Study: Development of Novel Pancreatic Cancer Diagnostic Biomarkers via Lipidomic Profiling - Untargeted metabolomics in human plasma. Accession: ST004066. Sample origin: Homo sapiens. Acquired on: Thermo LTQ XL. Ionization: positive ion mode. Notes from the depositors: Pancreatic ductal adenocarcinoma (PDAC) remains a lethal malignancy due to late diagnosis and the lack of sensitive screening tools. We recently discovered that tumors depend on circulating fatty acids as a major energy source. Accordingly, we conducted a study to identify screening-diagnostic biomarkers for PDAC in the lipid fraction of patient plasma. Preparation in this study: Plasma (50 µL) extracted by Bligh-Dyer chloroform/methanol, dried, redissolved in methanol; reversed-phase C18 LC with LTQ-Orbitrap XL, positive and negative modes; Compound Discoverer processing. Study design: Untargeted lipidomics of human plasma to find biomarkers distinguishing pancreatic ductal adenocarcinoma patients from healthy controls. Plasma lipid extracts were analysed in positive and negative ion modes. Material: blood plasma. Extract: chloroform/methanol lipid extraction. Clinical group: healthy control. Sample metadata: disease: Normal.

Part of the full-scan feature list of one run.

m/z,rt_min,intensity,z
294.938,17.53,8.2e5,-
362.925,17.53,5.6e5,-
90.976,17.54,2.7e6,-
83.046,17.55,3.6e6,-
157.082,17.58,1.2e6,-
220.933,17.62,8.3e5,-
152.946,17.62,9.1e5,-
259.161,17.71,1.9e6,-
191.022,17.72,3.0e6,-
189.096,17.73,1.8e7,1
205.074,17.73,1.6e7,1
145.016,17.73,1.5e7,-
129.039,17.73,4.1e6,-
161.065,17.73,3.8e6,-
177.043,17.73,1.6e6,-
258.996,17.73,1.4e6,-
274.974,17.73,1.3e6,-
199.168,18.05,4.1e5,-
149.116,18.12,3.4e5,-
316.308,18.44,9.0e5,-
199.168,18.66,4.7e5,-
149.116,18.66,3.8e5,-
62.068,18.91,3.9e5,-
195.035,18.92,3.3e5,-
185.116,18.99,4.0e5,-
199.168,19.45,3.7e5,-
121.122,19.54,3.1e7,-
199.168,19.67,3.9e5,-
62.068,19.71,3.8e5,-
149.022,19.92,3.9e5,-
